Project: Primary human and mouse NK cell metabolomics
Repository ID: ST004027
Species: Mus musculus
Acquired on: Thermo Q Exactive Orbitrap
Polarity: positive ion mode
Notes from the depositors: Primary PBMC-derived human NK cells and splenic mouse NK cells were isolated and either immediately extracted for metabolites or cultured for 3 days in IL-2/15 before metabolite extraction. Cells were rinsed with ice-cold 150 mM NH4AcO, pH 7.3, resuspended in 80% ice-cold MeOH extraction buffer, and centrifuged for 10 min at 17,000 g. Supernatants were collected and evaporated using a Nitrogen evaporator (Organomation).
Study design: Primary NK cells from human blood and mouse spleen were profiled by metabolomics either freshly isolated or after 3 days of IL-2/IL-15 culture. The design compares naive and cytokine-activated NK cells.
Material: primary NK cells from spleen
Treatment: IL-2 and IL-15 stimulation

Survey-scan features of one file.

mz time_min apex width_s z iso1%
79.030 5.33 3.4e3 18 - -
223.133 5.33 3.2e3 23 - -
174.149 5.33 2.9e3 16 - -
285.181 5.36 5.7e3 173 - -
241.191 5.36 5.6e3 36 - -
446.167 5.36 4.7e3 32 - -
245.113 5.36 4.6e3 271 - -
212.149 5.36 4.3e3 83 - -
316.175 5.36 4.1e3 147 - -
213.185 5.36 3.6e3 83 - -
153.074 5.40 6.5e3 55 - -
256.059 5.40 5.8e3 83 - -
248.149 5.40 5.5e3 64 - -
123.092 5.40 4.2e3 138 - -
276.217 5.40 4.2e3 106 - -
177.055 5.40 3.9e3 46 - -
286.165 5.40 3.8e3 39 - -
238.143 5.40 3.6e3 28 - -
173.092 5.40 3.2e3 19 - -
183.149 5.40 3.0e3 32 - -
225.185 5.40 2.8e3 23 - -
200.184 5.44 6.1e3 239 - -
223.144 5.44 6.0e3 227 - -
232.191 5.44 3.7e3 28 - -
312.158 5.48 5.6e3 227 - -
342.217 5.48 5.4e3 227 - -
225.112 5.52 3.1e3 14 - -
143.154 5.56 1.8e4 581 - -
116.144 5.56 7.4e3 39 - -
258.156 5.56 6.2e3 65 - -
245.149 5.56 3.3e3 23 - -
125.060 5.56 3.0e3 25 - -
187.133 5.56 2.9e3 18 - -
227.175 5.56 2.7e3 21 - -
215.139 5.56 2.5e3 21 - -
213.095 5.60 1.7e4 26 - -
133.032 5.60 8.1e3 25 - -
167.082 5.60 4.5e3 76 - -
156.150 5.60 3.6e3 32 - -
287.196 5.60 3.6e3 12 - -
